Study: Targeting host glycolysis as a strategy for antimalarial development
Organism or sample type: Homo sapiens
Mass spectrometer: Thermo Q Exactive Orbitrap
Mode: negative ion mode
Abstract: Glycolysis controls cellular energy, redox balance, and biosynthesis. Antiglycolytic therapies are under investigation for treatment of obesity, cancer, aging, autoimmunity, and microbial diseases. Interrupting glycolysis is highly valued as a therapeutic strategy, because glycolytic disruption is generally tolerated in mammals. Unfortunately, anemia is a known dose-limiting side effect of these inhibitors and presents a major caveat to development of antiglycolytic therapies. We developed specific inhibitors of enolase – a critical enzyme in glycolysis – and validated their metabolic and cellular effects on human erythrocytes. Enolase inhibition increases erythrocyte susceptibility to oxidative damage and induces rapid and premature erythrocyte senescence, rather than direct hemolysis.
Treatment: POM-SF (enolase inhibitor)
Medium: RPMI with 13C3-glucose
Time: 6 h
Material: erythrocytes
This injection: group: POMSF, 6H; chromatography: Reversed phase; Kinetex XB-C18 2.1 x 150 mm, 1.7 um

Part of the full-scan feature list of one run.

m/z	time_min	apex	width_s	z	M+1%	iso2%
338.060	1.87	8.2e3	10	-	-	-
100.984	1.87	7.9e3	9	-	-	-
213.925	1.87	6.7e3	15	-	-	-
88.010	1.88	6.7e3	7	-	-	-
250.144	1.91	7.4e3	6	-	-	-
119.008	1.91	7.3e3	10	-	-	-
239.103	1.91	7.3e3	14	-	-	-
141.010	1.92	6.3e3	19	-	-	-
119.945	1.92	5.7e3	7	-	-	-
116.042	1.93	7.9e3	47	-	-	-
159.065	1.95	6.8e3	7	-	-	-
328.058	1.96	7.8e3	8	-	-	-
211.133	1.96	7.0e3	16	-	-	-
123.044	1.97	6.0e3	9	-	-	-
127.997	1.99	7.9e3	6	-	-	-
147.040	1.99	7.2e3	6	-	-	-
75.026	2.00	6.5e3	12	-	-	-
164.034	2.01	7.1e3	5	-	-	-
215.041	2.01	7.0e3	9	-	-	-
118.049	2.01	6.8e3	11	-	-	-
142.995	2.01	6.2e3	6	-	-	-
157.010	2.03	7.7e3	18	-	-	-
187.096	2.04	8.0e3	23	-	-	-
82.016	2.04	7.6e3	8	-	-	-
113.053	2.04	7.4e3	42	-	-	-
118.968	2.04	7.3e3	13	-	-	-
74.031	2.04	7.1e3	4	-	-	-
165.029	2.04	5.8e3	6	-	-	-
250.144	2.05	7.5e3	11	-	-	-
225.087	2.05	7.3e3	12	-	-	-
171.065	2.05	5.9e3	5	-	-	-
101.006	2.05	5.8e3	6	-	-	-
129.065	2.07	7.3e3	11	-	-	-
213.925	2.07	6.2e3	5	-	-	-
195.076	2.08	6.7e3	9	-	-	-
150.888	2.09	7.1e3	9	-	-	-
155.106	2.11	8.4e3	75	-	-	-
138.889	2.11	8.4e3	9	-	-	-
205.072	2.11	5.5e3	3	-	-	-
132.019	2.13	7.9e3	29	-	-	-
107.016	2.16	8.2e3	23	-	-	-
125.927	2.16	7.6e3	50	-	-	-
86.000	2.16	6.9e3	6	-	-	-
232.869	2.16	6.5e3	5	-	-	-
192.957	2.16	6.2e3	5	-	-	-
143.008	2.16	6.2e3	10	-	-	-
260.103	2.17	6.6e3	5	-	-	-
213.925	2.19	7.4e3	4	-	-	-
151.013	2.19	7.3e3	6	-	-	-
159.065	2.19	6.7e3	6	-	-	-
191.073	2.19	6.3e3	15	-	-	-
213.149	2.19	6.1e3	10	-	-	-
264.160	2.21	6.6e3	13	-	-	-
149.023	2.23	7.8e3	6	-	-	-
109.022	2.23	6.9e3	7	-	-	-
116.919	2.27	7.5e3	17	-	-	-
193.061	2.27	6.0e3	6	-	-	-
115.002	2.27	5.6e3	6	-	-	-
178.043	2.28	7.9e3	39	-	-	-
106.917	2.28	7.2e3	10	-	-	-
168.077	2.28	6.4e3	6	-	-	-
184.035	2.28	6.1e3	7	-	-	-
157.010	2.28	5.9e3	8	-	-	-
167.081	2.28	5.7e3	8	-	-	-
260.104	2.29	8.4e3	16	-	-	-
127.997	2.29	7.1e3	8	-	-	-
167.056	2.29	6.9e3	12	-	-	-
130.094	2.29	6.4e3	5	-	-	-
141.054	2.29	6.2e3	14	-	-	-
195.051	2.29	5.8e3	6	-	-	-
328.058	2.31	8.3e3	52	-	-	-
116.958	2.31	6.9e3	4	-	-	-
88.010	2.31	5.9e3	13	-	-	-
89.924	2.32	7.6e3	14	-	-	-
270.942	2.32	6.4e3	18	-	-	-
150.888	2.32	6.2e3	10	-	-	-
73.039	2.35	7.0e3	6	-	-	-
341.031	2.36	8.0e3	18	-	-	-
123.044	2.37	7.6e3	12	-	-	-
125.023	2.37	7.1e3	30	-	-	-
157.993	2.37	6.4e3	13	-	-	-
148.039	2.39	7.5e3	11	-	-	-
61.988	2.39	6.4e3	10	-	-	-
157.097	2.40	6.6e3	7	-	-	-
118.950	2.40	6.5e3	3	-	-	-
124.002	2.40	5.9e3	6	-	-	-
181.035	2.41	6.9e3	6	-	-	-
198.051	2.41	6.7e3	14	-	-	-
190.985	2.41	6.3e3	7	-	-	-
225.007	2.41	6.2e3	13	-	-	-
69.009	2.43	7.2e3	6	-	-	-
232.869	2.43	6.7e3	11	-	-	-
157.010	2.43	6.3e3	8	-	-	-
195.076	2.43	6.3e3	9	-	-	-
370.922	2.44	6.5e3	8	-	-	-
152.967	2.44	6.4e3	14	-	-	-
143.081	2.44	6.0e3	9	-	-	-
225.087	2.45	7.3e3	35	-	-	-
172.097	2.45	7.1e3	6	-	-	-
369.924	2.45	6.5e3	6	-	-	-
